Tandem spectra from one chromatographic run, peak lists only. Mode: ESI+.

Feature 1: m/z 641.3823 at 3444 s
| m/e | rel_int |
| ----- | ----- |
| 193.1760 | 25 |
| 195.0067 | 999 |
| 283.3074 | 49 |
| 284.2058 | 13 |
| 293.3410 | 29 |
| 297.2209 | 32 |
| 342.2963 | 13 |
| 344.2571 | 13 |
| 369.2774 | 32 |
| 377.4497 | 20 |
| 381.1848 | 12 |
| 420.6942 | 16 |
| 435.1876 | 14 |
| 439.3651 | 13 |
| 483.1308 | 33 |
| 488.4160 | 15 |
| 508.5595 | 23 |
| 525.1730 | 17 |
| 526.5067 | 19 |
| 535.9581 | 39 |
| 552.8593 | 27 |
| 571.6627 | 24 |
| 581.6177 | 22 |
| 582.6166 | 31 |
| 583.4366 | 18 |
| 585.6139 | 13 |
| 596.2679 | 34 |
| 605.7359 | 20 |
| 606.8203 | 16 |
| 611.4515 | 13 |
| 613.3719 | 18 |
| 614.5833 | 26 |
| 623.5542 | 464 |
| 624.4307 | 231 |
| 632.1309 | 40 |
| 633.0651 | 66 |

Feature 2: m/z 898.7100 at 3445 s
| m/e | rel_int |
| ----- | ----- |
| 269.2847 | 78 |
| 311.2367 | 62 |
| 411.1481 | 178 |
| 421.1825 | 98 |
| 451.7643 | 76 |
| 452.4578 | 557 |
| 503.4274 | 93 |
| 525.5188 | 109 |
| 583.5658 | 62 |
| 603.9902 | 62 |
| 611.5098 | 132 |
| 613.6056 | 79 |
| 643.6429 | 141 |
| 662.0183 | 76 |
| 725.8461 | 134 |
| 726.6217 | 189 |
| 744.6265 | 267 |
| 749.4343 | 128 |
| 763.9862 | 65 |
| 767.8604 | 70 |
| 770.7125 | 79 |
| 779.0096 | 130 |
| 783.6039 | 101 |
| 787.0277 | 215 |
| 805.1914 | 83 |
| 811.6163 | 124 |
| 812.7072 | 125 |
| 815.8547 | 122 |
| 838.4432 | 127 |
| 843.5438 | 234 |
| 862.9849 | 163 |
| 874.2117 | 115 |
| 877.1047 | 265 |
| 880.5387 | 538 |
| 881.4948 | 999 |
| 882.1425 | 75 |

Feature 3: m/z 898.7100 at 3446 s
| m/e | rel_int |
| ----- | ----- |
| 412.1073 | 106 |
| 435.3818 | 55 |
| 451.1280 | 42 |
| 452.3678 | 151 |
| 453.5120 | 117 |
| 483.5907 | 39 |
| 502.2297 | 83 |
| 514.5984 | 109 |
| 552.4762 | 73 |
| 569.6987 | 62 |
| 575.6948 | 98 |
| 598.3284 | 49 |
| 599.6222 | 83 |
| 600.7335 | 67 |
| 601.6191 | 154 |
| 618.2378 | 121 |
| 625.6218 | 44 |
| 628.5217 | 90 |
| 641.6167 | 46 |
| 643.7257 | 55 |
| 655.5062 | 51 |
| 659.7057 | 137 |
| 679.6001 | 50 |
| 713.3638 | 65 |
| 730.6698 | 45 |
| 755.6304 | 65 |
| 764.2689 | 43 |
| 771.9247 | 77 |
| 797.1759 | 35 |
| 800.8870 | 57 |
| 822.5170 | 78 |
| 838.2700 | 72 |
| 855.1313 | 51 |
| 880.4409 | 159 |
| 881.7532 | 999 |
| 889.0088 | 80 |

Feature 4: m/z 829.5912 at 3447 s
| m/e | rel_int |
| ----- | ----- |
| 184.0463 | 24 |
| 219.1073 | 999 |
| 278.0500 | 12 |
| 283.3530 | 11 |
| 309.2394 | 35 |
| 310.2605 | 19 |
| 338.1231 | 10 |
| 397.1008 | 17 |
| 419.3568 | 18 |
| 435.0067 | 10 |
| 559.4247 | 16 |
| 563.3876 | 11 |
| 566.4122 | 20 |
| 573.6456 | 14 |
| 591.7277 | 12 |
| 631.3513 | 11 |
| 639.4688 | 23 |
| 648.6260 | 13 |
| 649.4470 | 16 |
| 717.8586 | 11 |
| 728.5419 | 16 |
| 730.0870 | 10 |
| 758.4731 | 42 |
| 769.0386 | 12 |
| 769.7537 | 17 |
| 770.7646 | 40 |
| 773.5168 | 11 |
| 785.3582 | 21 |
| 788.2985 | 10 |
| 794.7019 | 10 |
| 811.2468 | 69 |
| 812.1427 | 139 |
| 813.0870 | 31 |

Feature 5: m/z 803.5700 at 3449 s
| m/e | rel_int |
| ----- | ----- |
| 100.0011 | 33 |
| 219.1765 | 999 |
| 220.1799 | 777 |
| 221.1833 | 236 |
| 259.8876 | 35 |
| 299.2141 | 39 |
| 305.7518 | 36 |
| 330.4030 | 41 |
| 489.0872 | 42 |
| 593.4089 | 46 |
| 734.6859 | 34 |
| 799.7631 | 38 |

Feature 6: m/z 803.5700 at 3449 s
| m/e | rel_int |
| ----- | ----- |
| 203.0894 | 60 |
| 204.1724 | 52 |
| 205.1899 | 13 |
| 219.1456 | 999 |
| 220.1541 | 819 |
| 221.1204 | 210 |
| 504.3673 | 16 |
| 505.3656 | 14 |
| 506.3292 | 18 |
| 560.5020 | 12 |
| 561.3833 | 32 |
| 562.2639 | 28 |
| 617.3734 | 14 |
| 618.3950 | 15 |
| 673.4934 | 10 |
| 674.4607 | 20 |
| 728.1805 | 16 |
| 729.3793 | 45 |
| 730.4794 | 149 |
| 784.9698 | 44 |
| 785.9435 | 130 |
| 786.6722 | 388 |

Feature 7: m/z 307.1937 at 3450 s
| m/e | rel_int |
| ----- | ----- |
| 71.0915 | 105 |
| 85.1145 | 211 |
| 99.1106 | 83 |
| 141.0989 | 159 |
| 148.9383 | 999 |
| 166.9552 | 303 |
| 289.1814 | 180 |

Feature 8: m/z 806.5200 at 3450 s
| m/e | rel_int |
| ----- | ----- |
| 152.0083 | 627 |
| 164.0085 | 15 |
| 184.0753 | 102 |
| 219.1765 | 488 |
| 241.1589 | 379 |
| 270.1859 | 16 |
| 370.1777 | 970 |
| 382.1770 | 15 |
| 588.3471 | 368 |
| 806.5159 | 999 |

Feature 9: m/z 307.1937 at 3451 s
| m/e | rel_int |
| ----- | ----- |
| 85.1071 | 212 |
| 141.1025 | 173 |
| 149.0186 | 999 |
| 167.0071 | 346 |
| 289.1238 | 188 |

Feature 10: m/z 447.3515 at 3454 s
| m/e | rel_int |
| ----- | ----- |
| 85.0870 | 331 |
| 99.0624 | 206 |
| 139.8241 | 16 |
| 141.0689 | 893 |
| 148.9610 | 50 |
| 167.0379 | 21 |
| 286.7065 | 12 |
| 289.1617 | 999 |
| 289.9473 | 15 |
| 306.2222 | 16 |
| 307.1831 | 442 |

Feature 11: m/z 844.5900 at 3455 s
| m/e | rel_int |
| ----- | ----- |
| 184.0330 | 87 |
| 309.2592 | 87 |
| 311.1222 | 133 |
| 371.1719 | 65 |
| 415.2352 | 69 |
| 424.4627 | 115 |
| 441.4192 | 63 |
| 541.4537 | 71 |
| 599.2899 | 104 |
| 601.5131 | 151 |
| 607.5563 | 74 |
| 615.5231 | 83 |
| 674.7584 | 96 |
| 713.5576 | 105 |
| 732.5660 | 164 |
| 734.3322 | 95 |
| 739.6460 | 77 |
| 751.6071 | 120 |
| 753.6444 | 84 |
| 755.8342 | 171 |
| 760.0594 | 185 |
| 769.7164 | 130 |
| 784.6606 | 77 |
| 785.7987 | 131 |
| 786.6897 | 124 |
| 788.5826 | 664 |
| 791.3551 | 68 |
| 800.2551 | 150 |
| 803.4222 | 178 |
| 809.7610 | 114 |
| 812.5299 | 103 |
| 813.8451 | 89 |
| 819.3523 | 65 |
| 825.6792 | 373 |
| 826.8032 | 999 |
| 827.6779 | 508 |

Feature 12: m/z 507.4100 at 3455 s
| m/e | rel_int |
| ----- | ----- |
| 95.0863 | 25 |
| 97.1024 | 24 |
| 103.0323 | 19 |
| 109.1023 | 47 |
| 111.1177 | 36 |
| 123.0252 | 21 |
| 123.1181 | 51 |
| 125.0993 | 19 |
| 137.1342 | 30 |
| 151.1801 | 16 |
| 163.2091 | 18 |
| 165.9576 | 17 |
| 197.0386 | 17 |
| 214.9878 | 79 |
| 225.0093 | 49 |
| 227.0240 | 37 |
| 230.9830 | 33 |
| 237.0469 | 19 |
| 241.0022 | 40 |
| 243.0196 | 999 |
| 249.2157 | 15 |
| 253.0403 | 117 |
| 255.0561 | 138 |
| 259.0145 | 340 |
| 261.0313 | 34 |
| 271.0510 | 824 |
| 277.0244 | 24 |
| 378.2229 | 17 |
| 380.7314 | 22 |
| 406.0165 | 16 |

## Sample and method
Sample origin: Mus musculus
Mass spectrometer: LTQ Orbitrap Velos
Preparation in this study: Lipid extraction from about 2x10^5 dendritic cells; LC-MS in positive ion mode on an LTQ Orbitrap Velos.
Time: 8 h
Method: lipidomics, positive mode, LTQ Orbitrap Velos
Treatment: West Nile virus wild type (WNV-NY)
Material: dendritic cells
Project: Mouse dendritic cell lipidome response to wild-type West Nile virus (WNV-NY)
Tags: omics, proteomics, West Nile virus
Repository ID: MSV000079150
